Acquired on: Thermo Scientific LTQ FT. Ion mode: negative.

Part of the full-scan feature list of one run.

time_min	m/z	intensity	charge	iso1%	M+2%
41.18	403.105	9.1e3	1	21	-
41.18	1141.611	6.9e3	1	68	-
41.22	459.225	1.1e4	1	22	-
41.22	689.306	6.1e3	1	39	-
41.22	1191.503	4.8e3	1	60	21
41.22	415.235	4.8e3	-	-	-
41.31	605.190	1.1e4	1	29	-
41.31	855.271	6.5e3	1	35	-
41.35	655.233	2.2e4	1	36	8
41.35	701.238	1.9e4	1	36	9
41.35	981.535	5.1e3	1	39	-
41.39	394.109	1.3e4	-	-	-
41.51	491.287	7.8e3	1	22	-
41.51	475.108	7.5e3	-	-	-
41.51	690.201	5.9e3	2	78	-
41.58	807.333	1.2e4	1	30	-
41.62	1009.398	6.4e3	1	54	-
41.67	943.445	1.3e4	1	50	-
41.67	1057.439	7.4e3	1	46	-
41.75	701.306	3.3e4	1	36	8
41.75	589.195	2.0e4	1	35	-
41.75	668.188	9.6e3	2	77	-
41.75	923.397	5.3e3	1	37	16
41.83	611.143	1.6e4	1	31	-
41.86	529.267	1.8e4	1	26	-
41.86	777.265	8.7e3	-	-	-
41.86	1011.414	6.3e3	1	52	-
41.90	660.191	1.0e4	2	63	-
41.90	1148.522	6.0e3	1	54	-
41.98	658.215	8.7e3	1	39	-
41.98	945.461	5.4e3	1	50	-
42.02	263.129	9.5e3	-	-	-
42.02	821.350	6.1e3	1	37	-
42.02	309.135	5.0e3	-	-	-
42.06	825.380	6.9e3	1	41	-
42.06	925.413	5.9e3	1	45	-
42.06	632.289	5.8e3	1	23	-
42.10	1007.513	6.8e3	1	47	-
42.10	922.375	5.3e3	-	-	-
42.13	656.188	5.9e3	2	54	-
42.17	485.240	5.5e3	1	38	-
42.21	1029.445	6.1e3	-	-	-
42.25	611.143	1.1e4	1	32	-
42.25	1138.573	4.7e3	1	54	-
42.29	777.321	1.5e4	1	41	-
42.32	790.817	7.5e3	2	72	-
42.32	1067.440	4.9e3	1	61	-
42.36	312.125	2.5e4	1	20	-
42.36	358.130	8.9e3	1	20	-
42.36	281.071	4.9e3	-	-	-
42.40	647.295	9.5e3	1	37	-
42.44	605.190	1.2e4	1	33	-
42.44	269.046	9.1e3	1	16	-
42.54	1094.546	3.6e4	1	54	23
42.54	1162.535	4.7e3	1	50	-
42.58	491.288	1.3e4	1	25	-
42.58	1007.514	6.3e3	1	50	22
42.61	639.174	5.9e3	1	39	-
42.64	1011.414	7.4e3	1	53	-
42.64	825.380	7.4e3	-	-	-
42.64	867.334	5.0e3	-	-	-
42.66	805.336	4.9e3	-	-	-
42.69	162.954	5.5e3	-	-	-
42.69	691.133	4.8e3	-	-	-
42.71	745.142	4.0e4	1	43	9
42.71	353.088	3.1e4	1	19	-
42.71	338.072	2.5e4	-	-	-
42.71	349.064	1.0e4	-	-	-
42.71	699.638	5.8e3	-	-	-
42.71	757.079	5.3e3	1	35	99
42.74	713.131	3.1e4	1	33	28
42.74	688.144	2.9e4	2	76	-
42.74	897.125	2.4e4	1	59	69
42.74	1026.266	2.0e4	1	56	22
42.74	1016.238	1.3e4	2	99	-
42.74	537.103	1.1e4	-	-	-
42.74	791.148	9.9e3	1	45	-
42.74	675.137	9.1e3	1	50	-
42.74	669.194	7.7e3	2	53	-
42.74	372.066	6.8e3	-	-	-
42.74	1027.728	5.6e3	-	-	-
42.74	721.118	4.8e3	-	-	-
42.76	739.076	2.5e4	1	32	33
42.76	335.078	7.7e3	-	-	-
42.76	975.233	7.2e3	2	91	-
42.76	719.128	6.4e3	-	-	-
42.76	677.653	6.4e3	-	-	-
42.76	753.239	6.2e3	2	62	-
42.78	767.124	9.0e3	-	-	-
42.78	600.174	5.4e3	-	-	-
42.81	593.131	7.4e3	-	-	-
42.83	709.141	2.8e4	1	29	-
42.83	815.118	2.4e4	1	47	61
42.83	617.129	1.8e4	1	33	-
42.83	631.124	1.2e4	1	34	33
42.83	271.061	1.1e4	-	-	-
42.83	944.259	8.9e3	1	44	-
42.83	679.099	5.7e3	-	-	-
42.83	323.078	5.6e3	-	-	-
42.83	677.073	5.5e3	-	-	-
